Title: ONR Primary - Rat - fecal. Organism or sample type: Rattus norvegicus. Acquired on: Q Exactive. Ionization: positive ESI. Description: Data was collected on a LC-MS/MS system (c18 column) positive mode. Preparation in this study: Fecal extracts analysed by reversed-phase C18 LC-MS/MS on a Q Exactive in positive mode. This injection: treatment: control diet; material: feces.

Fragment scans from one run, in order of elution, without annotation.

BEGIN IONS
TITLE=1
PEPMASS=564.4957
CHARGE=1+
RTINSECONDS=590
564.4950 100
429.3317 67
351.3491 8
122.8575 8
151.1692 7
END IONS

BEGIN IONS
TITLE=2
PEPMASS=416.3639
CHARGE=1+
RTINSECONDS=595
151.0755 100
416.3651 53
191.1068 23
150.0676 18
177.0913 11
152.0813 9
205.1232 3
164.0837 2
END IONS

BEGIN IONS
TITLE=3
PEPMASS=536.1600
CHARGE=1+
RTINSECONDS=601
299.0614 100
167.0556 43
91.0574 21
149.0448 18
281.0511 12
300.0620 12
73.0471 11
344.9760 11
415.0365 11
239.0949 10
195.9705 10
263.9581 7
223.0638 6
359.0291 6
283.0303 5
225.0432 5
331.9452 3
END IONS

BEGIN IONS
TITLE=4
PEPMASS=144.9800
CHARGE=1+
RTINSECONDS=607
121.9663 100
62.9295 19
103.9557 11
144.9823 6
END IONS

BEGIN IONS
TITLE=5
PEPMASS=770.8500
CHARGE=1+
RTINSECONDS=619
226.9521 100
158.9640 69
90.9768 47
360.1196 8
345.6944 8
569.8316 8
264.0600 7
683.8279 7
449.9343 7
273.8313 6
161.0558 6
65.0430 5
END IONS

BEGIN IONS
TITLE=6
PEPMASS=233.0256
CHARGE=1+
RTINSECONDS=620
104.0084 100
87.9772 46
147.0139 25
105.0037 11
END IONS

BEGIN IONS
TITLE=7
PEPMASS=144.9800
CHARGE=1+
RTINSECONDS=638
121.9663 100
62.9295 20
103.9556 11
144.9823 6
END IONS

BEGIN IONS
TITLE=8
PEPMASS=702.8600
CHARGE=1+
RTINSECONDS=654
226.9518 100
158.9643 54
90.9768 52
59.0499 17
362.9275 7
294.9395 5
112.8828 5
692.8923 5
681.7644 5
452.2707 5
200.0256 5
86.0416 4
164.8977 4
335.9502 4
160.9783 4
END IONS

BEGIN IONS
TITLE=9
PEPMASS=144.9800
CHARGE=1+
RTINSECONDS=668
121.9662 100
62.9295 19
103.9556 12
144.9822 5
END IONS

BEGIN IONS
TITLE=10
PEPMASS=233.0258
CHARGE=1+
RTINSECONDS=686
104.0083 100
87.9771 55
147.0143 26
105.0037 7
91.9084 7
77.1113 4
END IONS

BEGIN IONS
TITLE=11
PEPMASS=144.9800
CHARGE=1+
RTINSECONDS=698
121.9662 100
62.9295 18
103.9556 11
144.9823 6
END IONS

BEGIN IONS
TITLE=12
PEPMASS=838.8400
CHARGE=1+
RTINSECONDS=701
226.9513 100
158.9643 55
90.9765 39
430.9162 8
362.9254 8
294.9373 7
59.0496 6
132.9032 5
338.1815 5
777.2314 5
316.3830 5
100.9335 5
END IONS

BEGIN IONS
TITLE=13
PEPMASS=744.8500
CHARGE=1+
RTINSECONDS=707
200.9523 100
64.9778 60
336.9268 19
226.9520 6
90.9769 5
158.9642 4
404.9153 4
END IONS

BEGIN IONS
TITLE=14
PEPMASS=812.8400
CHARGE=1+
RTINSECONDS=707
200.9523 100
64.9779 48
336.9268 23
90.9765 14
158.9639 11
226.9529 8
404.9145 7
409.6777 2
END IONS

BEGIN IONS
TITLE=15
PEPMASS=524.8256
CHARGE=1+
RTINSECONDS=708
184.8890 100
252.8764 66
320.8639 38
388.8554 3
253.8772 3
185.8904 2
END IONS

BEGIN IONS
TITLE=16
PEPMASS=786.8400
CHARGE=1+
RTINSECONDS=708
174.9533 100
200.9529 39
64.9778 37
310.9279 32
242.9405 19
378.9172 16
226.9523 8
90.9767 7
731.8852 6
333.2229 4
258.3120 4
114.1074 4
77.9480 3
END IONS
